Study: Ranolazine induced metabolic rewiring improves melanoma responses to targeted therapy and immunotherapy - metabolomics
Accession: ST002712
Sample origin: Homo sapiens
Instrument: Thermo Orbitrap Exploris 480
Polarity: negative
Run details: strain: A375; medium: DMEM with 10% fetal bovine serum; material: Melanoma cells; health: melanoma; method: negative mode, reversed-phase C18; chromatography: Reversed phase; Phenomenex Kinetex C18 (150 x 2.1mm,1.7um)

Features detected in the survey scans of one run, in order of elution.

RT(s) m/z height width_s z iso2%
48 667.944 1.3e5 5 - -
48 846.980 1.3e5 2 - -
48 852.952 1.2e5 2 - -
48 576.998 1.2e5 4 - -
48 165.028 1.1e5 2 - -
48 701.933 1.1e5 4 - -
48 715.931 1.1e5 2 - -
48 857.927 1.1e5 2 - -
48 783.937 1.0e5 3 - -
48 633.450 7.4e4 3 - -
48 508.964 4.6e5 7 - -
48 673.950 3.5e5 4 - -
48 868.925 2.7e5 4 - -
48 700.955 2.2e5 3 - -
48 594.961 2.2e5 3 - -
48 557.953 1.7e5 3 - -
48 618.951 1.6e5 4 - -
48 722.939 1.5e5 3 - -
48 760.926 1.4e5 4 - -
48 884.898 1.4e5 3 - -
48 908.918 1.4e5 6 - -
48 573.956 1.2e5 3 - -
48 494.995 8.4e4 4 - -
48 638.947 3.5e5 6 - -
48 630.960 2.9e5 8 - -
48 344.958 2.7e5 9 - -
48 870.941 2.4e5 4 - -
48 669.957 2.2e5 5 - -
48 685.931 1.7e5 3 1 -
48 606.941 1.7e5 4 - -
48 860.938 1.6e5 2 - -
48 640.936 1.5e5 3 - -
48 789.948 1.5e5 7 - -
48 801.927 1.5e5 2 - -
48 623.923 1.3e5 2 - -
48 692.938 1.3e5 4 - -
48 795.916 8.7e4 2 - -
48 179.056 8.7e4 3 - -
48 600.971 6.1e5 6 - -
48 264.016 3.0e5 6 - -
48 548.957 2.7e5 6 - -
48 382.956 2.6e5 21 - -
48 558.961 2.6e5 4 - -
48 652.945 2.5e5 2 - -
48 561.981 2.2e5 6 - -
48 625.941 1.9e5 3 - -
48 346.974 1.8e5 7 - -
48 698.947 1.7e5 2 - -
48 633.955 1.7e5 7 - -
48 778.935 1.7e5 5 - -
48 726.932 1.7e5 2 - -
48 818.927 1.6e5 5 - -
48 142.975 1.6e5 6 - -
48 479.978 1.3e5 8 - -
48 736.924 1.3e5 5 - -
48 662.949 1.2e5 2 - -
48 654.921 1.1e5 5 - -
48 454.930 1.0e5 7 - -
48 508.939 9.1e4 3 - -
49 666.942 5.7e5 5 - -
49 584.939 4.4e5 8 - -
49 426.961 3.3e5 7 - -
49 720.950 3.0e5 5 - -
49 786.922 3.0e5 4 - -
49 854.910 2.5e5 4 - -
49 696.932 2.2e5 4 - -
49 619.929 2.0e5 2 - -
49 744.912 1.9e5 3 - -
49 734.930 1.7e5 2 - -
49 586.955 1.7e5 7 - -
49 384.951 1.7e5 6 - -
49 674.929 1.6e5 2 - -
49 733.940 1.6e5 3 - -
49 656.912 1.5e5 3 1 -
49 826.915 1.5e5 4 - -
49 389.291 1.4e5 2 - -
49 668.957 1.3e5 4 - -
49 509.944 1.2e5 3 - -
49 810.883 9.9e4 4 - -
49 604.935 9.8e4 3 - -
49 693.919 8.4e4 3 - -
49 591.971 8.0e4 3 - -
49 227.401 3.6e5 1 - -
49 704.919 3.0e5 5 - -
49 772.907 2.2e5 7 1 -
49 386.943 1.3e5 10 - -
49 518.967 5.5e5 10 - -
49 466.954 1.9e5 8 - -
49 534.941 1.6e5 5 - -
49 614.928 1.6e5 5 - -
49 728.880 1.1e5 5 - -
49 779.915 1.0e5 4 - -
49 610.935 9.1e4 3 - -
49 555.918 8.6e4 3 - -
50 556.944 2.6e5 7 - -
50 706.935 2.1e5 6 - -
50 504.952 1.5e5 12 - -
50 572.918 1.3e5 6 - -
50 644.929 1.3e5 3 - -
50 637.921 1.2e5 2 - -
50 562.925 9.8e4 2 - -
50 582.922 8.9e4 5 - -
50 426.935 8.0e4 8 - -
50 246.960 7.5e4 8 - -
50 247.985 1.8e5 11 - -
50 608.900 1.7e5 6 - -
50 646.877 9.7e4 6 - -
50 569.934 8.0e4 4 - -
50 758.890 7.4e4 6 - -
50 492.907 6.9e4 6 - -
50 509.968 5.9e4 2 - -
50 622.916 2.5e5 6 - -
50 412.946 1.5e5 10 - -
50 682.916 1.3e5 5 - -
50 580.905 1.1e5 7 - -
50 714.865 9.8e4 5 - -
50 730.896 8.9e4 6 - -
50 127.051 7.7e4 6 - -
50 536.933 7.3e4 5 - -
50 870.883 6.2e4 2 - -
50 480.933 6.2e4 6 - -
50 768.873 5.9e4 5 - -
50 516.952 4.8e5 8 - -
50 540.913 1.8e5 7 - -
50 690.903 1.7e5 6 1 -
50 624.932 1.7e5 7 - -
50 652.927 1.1e5 7 - -
50 111.020 7.3e4 4 - -
50 640.906 6.1e4 6 - -
51 84.991 6.9e5 7 - -
51 422.949 1.5e5 16 - -
51 532.926 1.3e5 7 - -
51 878.871 7.1e4 4 - -
51 670.838 6.6e4 6 - -
51 638.889 6.1e4 5 - -
51 556.886 5.5e4 6 - -
51 436.964 4.5e5 11 - -
51 180.067 1.3e5 4 - -
51 692.919 6.2e4 5 - -
51 78.919 5.9e4 8 - -
51 678.882 5.3e4 4 - -
51 330.943 1.1e5 11 - -
51 452.938 1.1e5 5 - -
51 610.916 7.1e4 9 - -
51 676.888 6.3e4 7 - -
51 262.955 2.6e5 10 - -
51 248.939 9.7e4 13 - -
51 369.980 8.9e4 6 - -
51 370.935 6.3e4 8 - -
51 252.083 5.2e4 2 - -
51 588.835 5.0e4 5 - -
52 434.949 4.8e5 9 1 -
52 198.075 9.9e4 5 - -
52 128.981 5.2e4 7 - -
52 596.879 5.1e4 2 - -
52 352.945 4.8e5 9 1 -
52 502.936 3.2e5 8 - -
52 542.929 1.8e5 9 - -
52 302.948 1.2e5 8 - -
52 71.014 8.9e4 3 - -
52 624.875 5.5e4 4 - -
52 122.025 5.4e4 12 - -
52 171.028 5.3e4 9 - -
52 474.941 2.2e5 8 - -
52 458.910 1.3e5 8 - -
52 528.913 9.0e4 11 - -
52 518.910 7.8e4 8 - -
52 566.890 7.7e4 8 - -
52 604.867 6.6e4 7 - -
52 288.932 5.4e4 9 - -
52 183.014 5.1e4 5 - -
52 522.863 5.0e4 6 - -
53 329.988 1.5e5 8 - -
53 460.925 1.5e5 8 - -
53 450.923 8.8e4 8 - -
53 416.899 8.4e4 6 - -
53 648.893 8.3e4 7 - -
53 550.858 7.3e4 5 - -
53 482.871 7.1e4 7 - -
53 560.894 5.3e4 4 - -
53 437.968 5.0e4 6 - -
53 338.930 2.2e5 11 - -
53 164.978 1.1e5 11 - -
53 564.874 1.1e5 7 - -
53 368.919 9.4e4 6 - -
53 71.014 8.7e4 2 - -
53 294.904 7.1e4 6 - -
53 436.907 5.8e4 6 - -
53 290.924 5.7e4 15 - -
53 354.961 4.5e5 12 - -
53 220.945 1.3e5 7 - -
53 522.932 7.0e4 2 - -
53 410.904 5.7e4 8 - -
53 494.923 5.5e4 6 - -
53 420.933 2.5e5 11 - -
53 141.013 2.4e5 3 - -
53 182.989 1.8e5 11 - -
53 227.401 1.8e5 1 - -
53 94.981 1.8e5 9 - -
53 632.862 7.5e4 6 - -
